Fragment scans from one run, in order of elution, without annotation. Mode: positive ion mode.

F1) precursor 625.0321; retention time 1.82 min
peak 477.990 43
peak 540.006 106
peak 558.016 41
peak 622.029 999
peak 623.032 173

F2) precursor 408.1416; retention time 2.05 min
peak 144.036 144
peak 153.042 126
peak 166.044 205
peak 175.049 169
peak 195.086 141
peak 204.061 242
peak 217.069 508
peak 223.066 147
peak 232.071 999
peak 235.080 116
peak 241.076 919
peak 269.054 112
peak 287.066 126
peak 320.106 308

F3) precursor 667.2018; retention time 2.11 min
peak 84.960 99
peak 195.088 44
peak 279.038 212
peak 297.050 727
peak 298.054 92
peak 315.061 999
peak 316.063 106
peak 473.118 54

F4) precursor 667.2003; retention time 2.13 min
peak 84.959 89
peak 195.087 85
peak 279.039 221
peak 280.045 42
peak 297.050 871
peak 298.051 105
peak 315.061 999
peak 316.062 150
peak 473.123 54

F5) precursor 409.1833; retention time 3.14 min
peak 159.001 42
peak 409.184 999

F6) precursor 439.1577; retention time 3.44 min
peak 139.038 50
peak 239.090 93
peak 307.114 72
peak 437.243 110
peak 439.157 999

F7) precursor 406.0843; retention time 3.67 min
peak 137.062 36
peak 179.036 34
peak 197.121 40
peak 201.007 39
peak 219.018 89
peak 229.053 51
peak 237.029 176
peak 261.032 39
peak 303.048 999
peak 304.055 115
peak 305.059 60
peak 377.020 73
peak 383.083 33
peak 395.031 83

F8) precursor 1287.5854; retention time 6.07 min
peak 245.150 111
peak 299.077 82
peak 305.083 192
peak 343.064 79
peak 417.319 92
peak 435.326 150
peak 453.338 131
peak 535.385 85
peak 625.157 999
peak 626.160 176
peak 627.161 91
peak 659.135 71
peak 685.402 128
peak 1287.577 549

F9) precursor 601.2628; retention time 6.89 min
peak 270.987 57
peak 339.289 124
peak 340.294 33
peak 463.234 51
peak 598.377 79
peak 599.307 56
peak 599.367 46
peak 601.264 999

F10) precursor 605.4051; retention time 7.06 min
peak 201.126 55
peak 219.141 58
peak 230.997 73
peak 267.170 67
peak 313.257 53
peak 341.056 54
peak 379.281 999
peak 380.285 257
peak 407.344 68
peak 421.293 75
peak 425.349 90
peak 605.404 340

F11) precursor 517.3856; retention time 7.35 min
peak 483.349 33
peak 497.361 33
peak 514.353 60
peak 515.370 390
peak 517.385 999

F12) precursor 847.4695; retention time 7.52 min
peak 365.229 57
peak 591.230 87
peak 844.473 78
peak 845.508 88
peak 847.470 999

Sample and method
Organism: Camellia sinensis
Mass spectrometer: maXis
Sample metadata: method: C18 RP-UHPLC, maXis Impact HD, ESI positive; treatment: no brewing (dry leaves); strain: Oolong tea; extract: ethanol-water (19:1); material: dry tea leaves; brand: Allegro
Study: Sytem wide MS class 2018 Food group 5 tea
